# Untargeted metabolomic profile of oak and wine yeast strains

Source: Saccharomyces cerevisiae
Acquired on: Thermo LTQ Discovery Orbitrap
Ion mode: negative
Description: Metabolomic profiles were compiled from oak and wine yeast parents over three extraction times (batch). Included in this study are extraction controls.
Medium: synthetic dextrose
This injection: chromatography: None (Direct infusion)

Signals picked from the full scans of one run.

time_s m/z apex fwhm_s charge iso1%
15 146.046 2.9e5 12 - -
15 359.119 2.6e5 7 - -
15 655.499 2.2e5 5 - -
15 224.948 1.1e5 10 - -
15 168.991 1.1e5 5 - -
15 163.892 9.9e4 4 - -
15 325.125 9.2e4 6 - -
15 326.559 8.9e4 5 - -
15 194.947 8.5e4 10 - -
15 132.030 8.3e4 5 - -
15 72.840 6.2e4 4 - -
15 354.152 5.2e4 2 - -
15 72.859 4.7e4 7 - -
15 184.002 4.4e4 11 - -
15 163.874 4.1e4 3 - -
15 270.848 4.0e4 8 - -
15 72.853 3.7e4 4 - -
15 72.828 3.4e4 3 - -
15 280.994 3.3e4 6 - -
15 164.060 1.0e5 14 - -
15 72.922 8.6e4 4 - -
15 83.014 5.4e4 13 - -
15 293.179 4.5e4 5 - -
16 655.976 2.7e5 3 - -
16 326.587 1.9e5 4 - -
16 163.983 9.4e4 11 - -
16 72.892 8.9e4 2 - -
16 72.849 4.2e4 6 - -
16 655.690 3.2e5 4 - -
16 655.616 2.5e5 2 - -
16 655.559 1.9e5 2 - -
16 163.932 6.5e4 10 - -
16 326.550 4.4e4 2 - -
16 163.924 3.8e4 2 - -
17 656.126 3.8e5 3 - -
17 655.790 1.6e5 3 - -
17 158.970 8.3e4 9 - -
17 397.075 6.2e4 8 - -
17 163.975 5.5e4 4 - -
17 125.025 5.3e4 25 - -
17 486.202 3.9e4 3 - -
17 360.122 3.4e4 6 - -
17 367.105 3.1e5 6 - -
17 459.290 1.2e5 5 - -
17 156.991 9.5e4 7 - -
17 352.935 7.5e4 3 - -
17 72.910 6.6e4 3 - -
17 164.068 6.3e4 2 - -
17 164.082 5.9e4 3 - -
17 655.315 3.7e4 3 - -
17 254.968 3.2e4 5 - -
18 656.044 5.8e5 2 - -
18 164.004 1.1e5 10 - -
18 72.893 9.0e4 5 - -
18 366.108 6.7e4 6 - -
18 164.020 6.6e4 5 - -
18 72.918 6.0e4 13 - -
18 99.009 4.8e4 35 - -
18 655.955 3.6e5 5 3 96
18 163.974 1.0e5 11 - -
18 72.873 5.3e4 11 - -
18 81.646 3.2e4 5 - -
19 656.428 2.6e5 3 - -
19 656.347 2.5e5 3 - -
19 656.508 2.4e5 4 - -
19 164.107 9.6e4 3 - -
19 164.036 8.3e4 4 - -
19 164.057 7.8e4 3 - -
19 164.097 6.9e4 3 - -
19 164.072 6.0e4 2 - -
19 72.914 4.6e4 3 - -
19 515.353 3.3e4 6 - -
19 247.063 3.3e4 5 - -
19 196.387 2.8e4 7 - -
19 656.157 3.9e5 4 - -
19 164.031 9.0e4 28 - -
19 72.896 8.5e4 3 - -
19 72.904 6.8e4 9 - -
19 72.908 6.7e4 4 - -
19 368.109 3.5e4 7 - -
20 656.267 3.6e5 4 - -
20 164.052 1.1e5 3 - -
20 656.674 8.8e4 4 - -
20 72.913 7.8e4 8 - -
20 164.076 7.5e4 8 - -
20 195.662 6.1e4 21 - -
20 272.828 4.9e4 6 - -
20 785.743 4.5e4 7 - -
20 164.146 3.4e4 2 - -
20 115.077 2.9e4 5 - -
20 656.494 1.9e5 3 - -
20 656.569 1.7e5 4 - -
20 164.118 6.8e4 3 - -
20 72.934 4.6e4 10 - -
20 164.112 4.3e4 10 - -
20 72.949 3.6e4 7 - -
20 164.151 2.5e4 2 - -
21 655.558 1.3e5 3 - -
21 656.535 8.4e4 4 - -
21 72.919 6.5e4 6 - -
